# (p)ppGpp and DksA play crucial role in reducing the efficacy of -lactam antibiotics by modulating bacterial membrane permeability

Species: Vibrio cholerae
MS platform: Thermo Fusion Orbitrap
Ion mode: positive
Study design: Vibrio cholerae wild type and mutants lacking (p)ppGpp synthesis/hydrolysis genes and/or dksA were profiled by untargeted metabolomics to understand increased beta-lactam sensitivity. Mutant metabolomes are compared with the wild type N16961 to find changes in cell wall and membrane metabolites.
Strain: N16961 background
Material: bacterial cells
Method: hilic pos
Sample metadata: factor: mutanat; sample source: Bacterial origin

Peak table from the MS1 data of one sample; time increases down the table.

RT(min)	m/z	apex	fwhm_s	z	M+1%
7.07	603.9312	6.6e4	16	-	-
7.07	681.9407	6.5e4	7	-	-
7.07	268.9155	6.4e4	12	-	-
7.07	804.9448	6.0e4	7	-	-
7.07	722.9422	5.8e4	5	-	-
7.07	164.9301	5.7e4	14	-	-
7.07	617.4799	5.6e4	21	-	-
7.07	576.4786	5.3e4	23	2	65
7.07	246.9330	5.0e4	14	-	-
7.07	711.4630	4.2e4	12	-	-
7.07	521.9286	3.2e4	14	-	-
7.07	328.9360	3.2e4	17	-	-
7.07	728.9158	2.9e4	12	-	-
7.07	588.4593	2.5e4	7	-	-
7.10	767.9374	7.1e4	17	-	-
7.10	660.9648	7.1e4	21	-	-
7.10	678.9308	7.0e4	14	-	-
7.10	760.9333	6.9e4	12	-	-
7.10	350.9185	6.7e4	16	-	-
7.10	514.9247	6.7e4	12	-	-
7.10	685.9343	6.6e4	16	-	-
7.10	833.9667	6.2e4	12	-	-
7.10	106.9966	5.5e4	40	-	-
7.10	535.4770	5.1e4	10	-	-
7.10	294.9637	4.4e4	40	-	-
7.10	924.9397	4.4e4	10	-	-
7.10	492.9426	4.0e4	23	-	-
7.10	162.9509	3.5e4	10	-	-
7.10	670.4625	3.2e4	10	-	-
7.10	584.9434	3.0e4	23	-	-
7.10	629.4605	2.9e4	16	-	-
7.10	912.9562	2.8e4	14	-	-
7.10	532.4628	2.7e4	23	-	-
7.10	322.9702	2.7e4	16	-	-
7.10	82.9450	2.4e4	12	-	-
7.13	410.9570	6.9e4	28	-	-
7.13	240.9672	6.4e4	14	-	-
7.13	674.4560	6.0e4	28	-	-
7.13	960.9654	5.9e4	35	-	-
7.13	849.9405	5.8e4	17	-	-
7.13	830.9526	5.6e4	9	-	-
7.13	842.9366	4.9e4	12	-	-
7.13	498.9699	4.7e4	26	-	-
7.13	707.9486	4.0e4	21	-	-
7.13	696.4685	3.9e4	30	-	-
7.13	752.4654	3.8e4	7	-	-
7.13	794.9234	3.4e4	16	-	-
7.13	871.9541	3.3e4	12	-	-
7.13	931.9435	3.2e4	14	-	-
7.13	420.9932	2.7e4	30	-	-
7.13	781.4860	2.6e4	24	-	-
7.13	635.9776	2.5e4	30	-	-
7.13	686.4362	2.4e4	9	-	-
7.15	518.9660	6.9e4	14	-	-
7.15	268.9438	6.4e4	24	-	-
7.15	432.9220	4.7e4	21	-	-
7.15	941.9767	4.2e4	30	-	-
7.15	819.4736	4.1e4	24	2	68
7.15	186.9637	3.8e4	38	-	-
7.15	404.9732	3.6e4	24	-	-
7.15	920.4655	3.5e4	33	-	-
7.15	270.9775	3.3e4	30	-	-
7.15	104.9791	3.2e4	40	-	-
7.15	813.9579	3.2e4	17	-	-
7.15	614.4664	3.1e4	19	-	-
7.15	768.4396	3.0e4	9	-	-
7.15	594.9756	2.5e4	28	-	-
7.18	786.9826	7.1e4	37	-	-
7.18	859.9733	6.7e4	31	-	-
7.18	742.9672	5.8e4	19	-	-
7.18	328.9542	5.3e4	30	-	-
7.18	972.9460	5.0e4	19	-	-
7.18	982.9796	4.9e4	31	-	-
7.18	737.4705	4.5e4	21	-	-
7.18	574.9627	4.3e4	35	-	-
7.18	810.9185	4.2e4	16	-	-
7.18	656.9660	4.0e4	33	-	-
7.18	666.9458	3.7e4	19	-	-
7.18	649.9521	3.4e4	10	-	-
7.18	555.0000	3.1e4	35	-	-
7.18	502.9713	3.0e4	26	-	-
7.18	994.0137	2.8e4	31	-	-
7.18	738.9696	2.6e4	26	-	-
7.21	715.4576	6.2e4	31	-	-
7.21	492.9601	5.3e4	28	-	-
7.21	748.9492	3.6e4	28	-	-
7.21	598.9905	3.5e4	35	-	-
7.21	543.9418	3.1e4	10	-	-
7.21	520.9830	2.6e4	24	-	-
7.21	650.9822	2.6e4	17	-	-
7.21	799.9831	2.5e4	24	-	-
7.21	469.4482	1.8e4	12	-	-
7.24	848.9953	3.2e4	28	-	-
7.24	527.9781	2.9e4	28	-	-
7.24	961.4665	2.9e4	24	-	-
7.27	592.4526	5.7e4	24	-	-
7.27	526.9469	4.2e4	14	-	-
7.27	553.9742	2.3e4	28	-	-
7.27	676.9785	2.3e4	30	-	-
7.27	879.9647	1.9e4	19	-	-
7.30	573.4644	3.0e4	24	2	79
7.30	853.9689	2.6e4	24	-	-
7.33	569.4936	6.1e4	31	-	-
7.33	444.9852	5.2e4	10	-	-
7.33	908.9855	4.7e4	28	-	-
7.33	725.9906	3.7e4	30	-	-
7.33	758.9818	3.4e4	16	-	-
7.33	717.9808	3.1e4	30	-	-
7.33	737.9734	2.8e4	26	-	-
7.33	903.9897	2.6e4	17	-	-
7.33	268.9489	2.5e4	14	-	-
7.33	546.9850	2.3e4	14	-	-
7.33	301.1411	2.1e4	31	-	-
7.36	269.0504	6.5e4	31	-	-
7.36	733.5004	5.0e4	31	-	-
7.36	838.4624	4.7e4	35	-	-
7.36	187.0252	3.5e4	16	-	-
7.36	268.7400	3.3e4	17	-	-
7.36	186.8457	2.2e4	16	-	-
7.36	585.4865	2.0e4	14	-	-
7.36	901.9793	1.9e4	12	-	-
7.39	692.4979	5.5e4	21	-	-
7.39	610.4956	4.6e4	26	-	-
7.39	837.0151	4.3e4	26	-	-
7.39	684.9887	3.7e4	26	-	-
7.39	478.9792	3.4e4	33	-	-
7.39	667.9907	2.7e4	19	-	-
7.39	749.9931	2.4e4	17	-	-
7.39	802.4772	2.1e4	14	-	-
7.39	827.4839	2.1e4	24	-	-
7.42	707.9918	7.1e4	28	-	-
7.42	848.4946	7.0e4	33	-	-
7.42	990.4881	6.4e4	33	-	-
7.42	682.0219	5.2e4	33	-	-
7.42	815.5032	5.1e4	19	-	-
7.42	950.9900	4.2e4	30	-	-
7.42	643.9885	3.8e4	31	-	-
7.42	919.0186	3.5e4	21	-	-
7.42	284.2276	3.2e4	42	-	-
7.42	897.5065	3.2e4	16	-	-
7.42	268.9514	2.8e4	16	-	-
7.42	831.9974	2.5e4	16	-	-
7.42	843.4797	2.2e4	14	-	-
7.42	840.9850	2.1e4	16	-	-
7.42	972.0010	2.1e4	14	-	-
7.42	514.8638	2.0e4	17	-	-
7.42	983.4795	2.0e4	12	-	-
7.42	469.0989	1.4e4	14	-	-
7.45	600.0190	5.4e4	35	-	-
7.45	979.0096	5.0e4	17	-	-
7.45	796.0136	4.8e4	19	-	-
7.45	714.0108	4.6e4	19	-	-
7.45	430.6206	4.1e4	31	-	-
7.45	349.2606	4.0e4	16	-	-
7.45	352.7555	4.0e4	35	-	-
7.45	435.4092	3.9e4	16	-	-
7.45	788.0031	3.2e4	30	-	-
7.45	706.0002	3.1e4	12	-	-
7.45	626.9884	3.0e4	17	-	-
7.45	518.1277	3.0e4	17	-	-
7.47	255.1568	6.0e4	38	-	-
7.47	868.9865	5.1e4	35	-	-
7.47	885.5259	4.4e4	14	-	-
7.47	543.9827	3.8e4	28	-	-
7.47	105.0059	3.7e4	12	-	-
7.47	778.4722	3.4e4	33	-	-
7.47	871.9973	3.3e4	24	2	70
7.47	433.1141	3.1e4	24	-	-
7.47	883.9790	3.1e4	21	-	-
7.47	549.0014	2.9e4	21	-	-
7.47	186.9671	2.6e4	10	-	-
7.47	870.0065	2.5e4	21	-	-
7.47	925.4816	1.6e4	9	-	-
7.50	719.9758	6.5e4	33	1	33
7.50	970.9973	6.3e4	31	2	69
7.50	215.1254	5.7e4	58	-	-
7.50	748.9909	5.3e4	21	2	48
7.50	801.9765	4.7e4	30	-	-
7.50	187.0274	4.4e4	38	-	-
7.50	708.9924	3.5e4	19	-	-
7.50	351.0838	3.4e4	31	-	-
7.50	901.4770	3.2e4	30	-	-
7.50	433.1197	2.2e4	16	-	-
7.50	884.4809	1.6e4	14	-	-
7.50	308.9910	1.3e4	9	-	-
7.53	744.9793	6.8e4	35	-	-
7.53	918.5170	6.4e4	21	-	-
7.53	889.4963	6.3e4	28	-	-
7.53	651.4963	5.9e4	23	-	-
7.53	789.9955	5.6e4	21	1	49
7.53	584.9854	4.9e4	21	1	52
7.53	912.9990	2.6e4	9	-	-
7.53	82.0264	2.0e4	14	-	-
7.53	831.4981	1.9e4	10	-	-
7.56	631.5066	6.9e4	24	-	-
7.56	666.9895	6.5e4	23	-	-
7.56	625.9894	5.7e4	24	-	-
7.56	185.1149	2.5e4	35	-	-
7.59	269.0395	5.4e4	9	-	-
7.59	187.0191	3.1e4	7	-	-
7.59	341.2664	1.7e4	14	-	-
7.59	203.0811	1.5e4	10	-	-
7.62	903.9895	5.6e4	10	-	-
7.62	187.6767	4.3e4	38	-	-
7.62	186.3178	4.0e4	12	-	-
7.65	132.9050	4.5e4	5	-	-
7.65	432.9215	3.4e4	12	-	-
7.68	438.9166	7.2e4	5	-	-
7.68	348.9262	5.5e4	5	-	-
7.68	496.9012	4.6e4	5	-	-
7.68	414.8979	4.4e4	5	-	-
7.68	460.9245	4.3e4	5	-	-
7.68	202.9434	3.9e4	12	-	-
7.68	324.9076	2.3e4	5	-	-
7.68	273.1672	2.2e4	39	-	-
7.71	226.9046	7.2e4	12	-	-
7.71	78.9558	6.7e4	34	-	-
7.71	218.9433	5.7e4	19	-	-
7.71	340.8822	5.2e4	7	-	-
7.71	136.9402	4.4e4	122	-	-
7.71	402.8826	4.2e4	7	-	-
7.71	142.9481	3.6e4	23	-	-
7.71	164.9300	3.6e4	28	-	-
7.71	296.9182	3.4e4	9	-	-
7.71	486.8648	3.1e4	7	-	-
7.71	332.8689	2.5e4	11	-	-
7.71	424.8646	2.5e4	7	-	-
7.71	398.8408	2.3e4	9	-	-
7.71	186.9120	2.3e4	14	-	-
7.71	464.8830	2.3e4	9	-	-
7.71	438.8592	2.1e4	12	-	-
7.71	252.9284	2.0e4	9	-	-
7.71	380.9006	2.0e4	7	-	-
7.71	262.9815	1.9e4	25	-	-
7.71	258.9359	1.8e4	9	-	-
7.71	228.9017	1.8e4	16	-	-
7.71	416.8772	1.7e4	7	-	-
7.71	460.8412	1.6e4	11	-	-
7.71	526.8835	1.5e4	11	-	-
7.71	548.8653	1.4e4	9	-	-
7.71	632.8476	1.4e4	9	-	-
7.71	592.8293	1.3e4	5	-	-
7.71	500.8596	1.3e4	11	-	-
7.71	628.8061	1.3e4	7	-	-
7.71	690.8061	1.0e4	9	-	-
7.74	290.8843	5.2e4	16	-	-
7.74	334.8741	3.8e4	16	-	-
7.74	356.8561	2.7e4	12	-	-
7.74	153.0635	2.4e4	16	-	-
7.74	294.8735	2.2e4	12	-	-
7.74	376.8588	1.9e4	11	-	-
7.74	180.9784	1.7e4	37	-	-
7.74	348.8429	1.6e4	20	-	-
7.74	414.8147	1.4e4	14	-	-
7.74	476.8152	1.2e4	16	-	-
7.74	648.8216	1.2e4	11	-	-
7.74	122.9644	9.2e3	14	-	-
7.74	618.7563	7.3e3	11	-	-
7.74	400.1481	7.0e3	21	-	-
7.74	350.8405	6.5e3	21	-	-
7.74	434.8175	6.4e3	12	-	-
7.74	120.9404	4.9e3	21	-	-
7.76	538.8156	1.2e4	18	-	-
7.76	644.7800	1.2e4	12	-	-
7.76	480.8570	1.1e4	14	-	-
7.76	542.8575	1.1e4	14	-	-
7.76	706.7804	1.0e4	9	-	-
7.76	370.8508	8.8e3	27	-	-
7.76	270.8945	8.8e3	16	-	-
7.76	273.2285	8.4e3	12	-	-
7.76	462.8204	7.7e3	11	-	-
7.76	536.8360	6.9e3	11	-	-
7.76	580.8134	6.9e3	12	-	-
7.76	416.8119	6.6e3	28	-	-
7.76	554.7895	6.5e3	32	-	-
7.76	638.7718	6.4e3	28	-	-
7.76	224.9125	5.2e3	12	-	-
7.76	686.7781	5.0e3	11	-	-
7.79	184.9200	6.0e4	27	-	-
7.79	308.8504	4.7e4	28	-	-
7.79	242.8786	3.4e4	34	-	-
7.79	284.8633	1.5e4	25	-	-
7.79	392.8328	1.4e4	18	-	-
7.79	454.8333	1.4e4	25	-	-
7.79	390.8535	1.2e4	12	-	-
7.79	560.7975	1.1e4	12	-	-
7.79	622.7980	1.0e4	12	-	-
7.79	564.8393	1.0e4	14	-	-
7.79	268.9023	1.0e4	18	-	-
7.79	324.8817	9.4e3	23	-	-
7.79	516.8335	9.1e3	18	-	-
7.79	434.8305	7.5e3	28	-	-
7.79	498.7972	6.6e3	16	-	-
7.79	298.0969	6.4e3	39	-	-
7.79	352.8322	6.3e3	20	-	-
7.79	596.7744	6.2e3	18	-	-
7.79	238.0935	6.1e3	18	-	-
7.79	660.7538	6.1e3	23	-	-
7.79	576.7714	6.0e3	28	-	-
7.79	355.2820	5.9e3	12	-	-
7.79	664.7959	5.2e3	21	-	-
7.79	658.7744	5.1e3	9	-	-
7.79	514.7889	4.6e3	11	-	-
7.82	202.1802	1.7e4	122	-	-
7.82	202.8860	1.4e4	46	-	-
7.82	244.8708	1.2e4	25	-	-
7.82	364.8169	9.5e3	39	-	-
7.82	368.8062	8.8e3	30	-	-
7.82	286.8604	8.6e3	23	-	-
7.82	512.7919	7.8e3	25	-	-
7.82	408.8066	7.8e3	43	-	-
7.82	178.0724	6.2e3	7	-	-
7.82	304.8265	5.7e3	20	-	-
7.82	612.7484	5.4e3	18	-	-
7.85	278.9538	5.4e4	16	-	-
7.85	302.8344	1.0e4	41	-	-
7.85	246.8678	7.1e3	23	-	-
7.85	492.7891	6.8e3	34	-	-
7.85	518.8130	6.0e3	14	-	-
7.85	428.8095	5.5e3	30	-	-
7.85	102.0551	5.1e3	64	-	-
7.85	534.7736	4.4e3	18	-	-
7.88	300.8372	1.8e4	34	-	-
7.88	394.2895	1.7e4	151	-	-
7.88	310.8475	1.4e4	21	-	-
7.88	141.1387	1.2e4	9	-	-
7.88	350.8480	1.2e4	41	-	-
7.88	244.8757	1.1e4	34	-	-
7.88	301.1160	1.0e4	25	-	-
7.88	450.7914	7.8e3	21	-	-
7.88	340.8557	6.3e3	43	-	-
7.88	178.8990	5.7e3	34	-	-
7.88	220.9145	5.5e3	27	-	-
7.91	432.2382	4.2e4	184	1	33
7.91	131.1180	2.7e4	90	-	-
7.91	284.8891	1.8e4	28	-	-
7.91	274.2741	1.7e4	64	-	-
7.91	430.7888	9.3e3	32	-	-
7.91	195.1223	8.9e3	21	-	-
7.91	470.8072	8.1e3	28	-	-
7.91	286.8684	7.5e3	35	-	-
7.91	138.0663	7.3e3	99	-	-
7.91	490.8097	6.6e3	28	-	-
7.91	558.8314	6.6e3	23	-	-
7.91	426.7648	6.2e3	14	-	-
7.91	344.8271	5.8e3	34	-	-
7.91	372.3190	5.6e3	14	-	-
7.91	302.8294	5.4e3	28	-	-
7.91	611.9436	5.0e3	9	-	-
7.94	266.8657	3.3e4	44	-	-
7.94	115.0948	3.0e4	37	-	-
7.94	200.8939	2.0e4	121	-	-
7.94	372.8300	1.0e4	27	-	-
7.94	152.0918	8.8e3	7	-	-
7.94	127.1231	8.0e3	53	-	-
7.94	344.2658	5.9e3	41	-	-
7.97	136.0618	4.3e4	301	-	-
7.97	588.9276	1.6e4	67	1	38
7.97	128.1071	1.5e4	35	-	-
7.97	306.8582	1.2e4	41	-	-
7.97	318.8084	1.1e4	55	-	-
7.97	262.8418	7.9e3	50	-	-
7.97	406.8017	6.9e3	21	-	-
7.97	364.8428	5.2e3	97	-	-
7.97	464.7861	4.9e3	14	-	-
7.97	360.9781	4.7e3	23	-	-
7.97	654.7465	4.6e3	12	-	-
7.97	358.7958	4.5e3	27	-	-
7.97	408.7989	4.5e3	18	-	-
8.00	366.8089	1.2e4	28	-	-
8.00	326.8217	9.7e3	44	-	-
8.00	532.8075	6.5e3	39	-	-
8.00	180.8961	4.4e3	16	-	-
8.03	145.1336	3.4e4	32	-	-
8.03	415.2116	3.4e4	159	1	30
8.03	324.8244	2.3e4	46	-	-
8.03	180.9040	1.9e4	103	-	-
8.03	83.0605	6.7e3	126	-	-
8.03	133.1336	6.6e3	37	-	-
8.03	444.7833	4.9e3	28	-	-
8.03	628.7222	4.3e3	16	-	-
8.06	205.1547	8.2e3	21	-	-
8.06	506.7839	5.6e3	28	-	-
8.06	158.0965	5.2e3	103	-	-
8.06	351.3299	4.4e3	30	-	-
8.09	218.9174	1.4e4	46	-	-
8.09	278.8159	8.8e3	43	-	-
8.09	386.2222	8.0e3	11	-	-
8.09	297.0582	7.3e3	28	-	-
8.09	446.7627	5.2e3	35	-	-
8.12	258.8526	2.0e4	101	-	-
8.12	260.8447	1.4e4	35	-	-
8.12	300.8631	1.1e4	35	-	-
8.12	90.1108	6.4e3	82	-	-
8.12	406.8274	6.1e3	32	-	-
8.12	268.8639	5.6e3	37	-	-
8.12	252.8316	4.5e3	55	-	-
8.12	164.1362	4.4e3	20	-	-
8.15	260.8499	6.9e3	44	-	-
8.15	565.9116	5.4e3	62	-	-
